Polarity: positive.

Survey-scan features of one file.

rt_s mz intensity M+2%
740 145.956 1.7e1 -
740 172.002 4.1e0 -
741 140.996 2.2e1 -
741 165.992 1.1e1 -
741 140.959 8.7e0 -
741 111.691 4.1e0 -
741 117.959 1.3e1 -
741 199.991 5.1e0 -
741 112.645 3.0e0 -
742 128.956 1.9e1 -
742 113.514 3.0e0 -
742 137.968 1.4e1 -
742 600.461 8.1e0 -
743 354.945 5.1e0 -
743 124.965 8.1e0 -
743 161.971 6.1e0 -
743 112.977 4.3e0 -
744 115.967 2.7e1 -
744 142.996 1.6e1 -
744 524.373 1.2e1 -
744 100.958 1.0e1 -
744 112.964 7.1e0 -
744 335.259 1.2e1 -
744 142.989 1.0e1 -
744 101.509 9.1e0 -
744 579.287 8.1e0 -
745 215.887 4.1e0 -
746 523.363 3.4e1 -
746 112.519 3.0e1 -
746 130.972 1.3e1 -
746 111.868 3.0e0 -
747 495.407 4.1e0 -
748 130.007 7.4e0 -
748 149.023 2.3e1 -
749 145.957 1.7e1 -
749 186.967 3.8e1 -
749 196.002 4.1e0 -
750 140.996 3.0e1 -
750 241.886 2.2e1 -
750 101.011 1.3e1 -
750 138.977 9.4e0 -
750 183.959 5.2e0 -
750 473.350 1.2e1 -
750 111.920 4.1e0 -
751 433.239 7.1e0 -
753 102.127 1.0e1 -
753 163.983 7.1e0 -
753 101.074 1.8e1 -
753 110.982 3.5e0 -
754 243.887 2.6e1 -
754 112.090 6.1e0 -
754 182.965 3.5e1 -
754 115.966 2.4e1 -
754 340.381 7.1e0 -
754 276.049 5.1e0 -
754 130.017 5.1e0 -
755 141.001 2.2e1 -
755 158.006 1.0e1 -
755 102.507 4.1e0 -
755 186.000 3.0e0 -
755 113.966 3.6e1 -
755 142.993 1.6e1 -
755 368.306 3.0e0 -
756 583.459 3.0e0 -
756 512.409 1.9e1 -
756 279.157 1.3e1 -
757 186.974 4.2e1 -
757 113.017 2.7e1 -
757 451.378 9.1e0 -
757 195.988 4.1e0 -
757 160.979 3.0e0 -
757 149.022 2.4e1 -
758 149.027 2.3e1 -
758 241.889 2.2e1 -
758 114.015 7.9e0 -
758 169.980 7.1e0 -
758 114.964 5.1e0 -
759 110.019 3.5e1 -
759 128.953 1.2e1 -
759 138.978 1.2e1 -
759 563.190 6.1e0 -
760 100.013 1.7e1 -
760 513.418 5.1e0 -
761 523.352 1.5e1 -
761 509.298 1.9e1 -
761 101.073 1.6e1 -
761 383.094 5.1e0 -
762 142.989 1.6e1 -
763 140.996 2.4e1 -
763 490.258 4.1e0 -
763 100.010 2.0e1 -
763 165.985 1.9e1 -
763 117.963 1.4e1 -
764 338.287 1.6e1 -
764 101.507 1.1e1 -
764 474.350 8.1e0 -
764 513.452 4.1e0 -
764 124.961 7.1e0 -
765 101.963 4.1e0 -
765 223.988 1.6e1 -
